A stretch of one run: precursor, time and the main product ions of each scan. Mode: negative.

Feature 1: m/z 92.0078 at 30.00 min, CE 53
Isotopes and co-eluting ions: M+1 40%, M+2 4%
• 78.3953 | 999
• 60.0053 | 939
• 61.6632 | 871
• 53.7410 | 851

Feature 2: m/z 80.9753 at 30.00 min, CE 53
• 53.1476 | 999
• 74.0378 | 941

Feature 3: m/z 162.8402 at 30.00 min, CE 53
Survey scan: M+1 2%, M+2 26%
• 61.9884 | 999
• 162.8406 | 261
• 91.9917 | 61
• 69.6875 | 42
• 66.6271 | 40

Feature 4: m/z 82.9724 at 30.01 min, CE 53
• 79.2619 | 999
• 53.9074 | 956
• 55.7732 | 906
• 51.9975 | 902

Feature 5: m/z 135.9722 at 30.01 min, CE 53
• 61.9884 | 999
• 135.9724 | 179
• 91.9912 | 112
• 86.0865 | 71
• 65.0148 | 67

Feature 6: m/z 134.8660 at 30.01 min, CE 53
• 134.8668 | 999
• 92.0262 | 701
• 65.0146 | 244
• 99.9268 | 170
• 91.9903 | 147
• 66.0097 | 143
• 110.1154 | 109

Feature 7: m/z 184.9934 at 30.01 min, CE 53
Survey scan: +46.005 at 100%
• 68.9959 | 999
• 84.8481 | 173
• 59.5968 | 167
• 54.1420 | 163

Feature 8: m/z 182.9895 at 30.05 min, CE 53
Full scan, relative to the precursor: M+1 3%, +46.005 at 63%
• 68.9959 | 999
• 112.9871 | 262

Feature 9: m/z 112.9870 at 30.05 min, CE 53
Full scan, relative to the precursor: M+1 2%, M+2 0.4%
• 68.9959 | 999
• 112.9871 | 38

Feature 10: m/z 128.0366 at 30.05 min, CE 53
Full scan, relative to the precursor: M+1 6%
• 128.0368 | 999
• 102.9547 | 111
• 110.9697 | 97
• 51.0489 | 94
• 85.0821 | 93

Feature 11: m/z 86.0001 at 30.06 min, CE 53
• 86.0002 | 999
• 71.9592 | 57
• 74.4183 | 55
• 59.2383 | 50

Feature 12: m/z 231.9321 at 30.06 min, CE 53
• 61.9884 | 999
• 99.9270 | 186
• 171.0560 | 102
• 82.9471 | 79
• 77.0732 | 72

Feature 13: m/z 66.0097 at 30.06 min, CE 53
• 66.0099 | 999
• 57.9443 | 17
• 62.6969 | 16

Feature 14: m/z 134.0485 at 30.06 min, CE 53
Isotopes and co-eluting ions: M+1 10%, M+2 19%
• 134.0489 | 999
• 107.0379 | 400
• 112.4195 | 285
• 103.5841 | 252
• 84.0646 | 245
• 83.3702 | 243
• 82.2682 | 219
• 53.2359 | 210
• 53.2121 | 205

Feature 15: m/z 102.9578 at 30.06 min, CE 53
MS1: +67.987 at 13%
• 61.9883 | 999
• 91.9901 | 924
• 90.9591 | 486
• 59.9982 | 420

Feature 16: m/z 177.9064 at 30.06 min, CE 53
• 61.9885 | 999
• 119.9294 | 218
• 103.8808 | 213
• 137.1485 | 208

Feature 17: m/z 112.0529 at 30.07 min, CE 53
• 112.0536 | 999
• 81.5573 | 351
• 54.2540 | 313
• 60.8401 | 293

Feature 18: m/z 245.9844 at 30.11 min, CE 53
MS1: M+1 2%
• 61.9883 | 999
• 148.8415 | 18
• 127.9832 | 16
• 68.9957 | 15

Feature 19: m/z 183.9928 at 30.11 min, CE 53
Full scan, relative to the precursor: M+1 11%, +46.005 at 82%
• 68.9958 | 999
• 69.9993 | 480
• 113.9901 | 213
• 112.9871 | 95
• 91.9888 | 40

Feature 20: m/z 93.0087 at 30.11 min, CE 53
• 93.0103 | 999
• 65.0147 | 763
• 64.0069 | 352
• 65.9986 | 348

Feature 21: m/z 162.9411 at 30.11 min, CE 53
• 61.9883 | 999
• 91.9898 | 42
• 90.0081 | 38

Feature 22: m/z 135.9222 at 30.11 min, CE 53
• 61.9883 | 999
• 91.9927 | 85
• 85.9424 | 66

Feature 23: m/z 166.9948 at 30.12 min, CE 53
• 68.9959 | 999
• 91.9930 | 316
• 144.1474 | 282
• 67.0844 | 240
• 110.9998 | 227
• 50.9953 | 179

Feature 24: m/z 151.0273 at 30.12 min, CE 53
• 151.0278 | 999
• 108.0217 | 735
• 144.0299 | 678
• 97.0407 | 615
• 105.0559 | 612
• 105.9316 | 576

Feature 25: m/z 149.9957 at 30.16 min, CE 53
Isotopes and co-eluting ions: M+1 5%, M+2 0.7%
• 149.9953 | 999
• 106.0064 | 520
• 81.5028 | 190
• 60.4888 | 182

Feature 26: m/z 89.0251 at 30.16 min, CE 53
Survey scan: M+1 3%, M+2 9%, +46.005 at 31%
• 89.0251 | 999
• 62.7661 | 51
• 55.9681 | 50
• 64.2470 | 49
• 57.5728 | 48

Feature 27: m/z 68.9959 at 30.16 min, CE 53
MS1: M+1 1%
• 54.1981 | 999
• 52.3298 | 964
• 62.2619 | 949
• 52.2327 | 932
• 63.0975 | 923

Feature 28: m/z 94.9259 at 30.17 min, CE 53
• 94.9261 | 999
• 91.9905 | 812
• 81.4797 | 660
• 51.1932 | 564

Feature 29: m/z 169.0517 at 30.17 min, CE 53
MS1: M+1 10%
• 91.9889 | 999
• 83.0146 | 721
• 91.9941 | 650
• 93.9351 | 585
• 111.1350 | 530
• 67.0191 | 504

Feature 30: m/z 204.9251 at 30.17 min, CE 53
• 61.9883 | 999
• 91.9913 | 98
• 185.0768 | 95
• 112.6827 | 94
• 126.3158 | 92
• 90.4876 | 87
• 74.4726 | 80
• 75.7564 | 80
• 65.6238 | 79
• 58.3263 | 76

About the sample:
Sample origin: Mus musculus
Mass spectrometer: Thermo Q Exactive Orbitrap
Sample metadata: treatment: intracerebroventricular leptin; dose: 3 µg per mouse; time: 4 h after injection; material: duodenum intestinal content; treatment group: Leptin; sample source: Intestinal content
Study: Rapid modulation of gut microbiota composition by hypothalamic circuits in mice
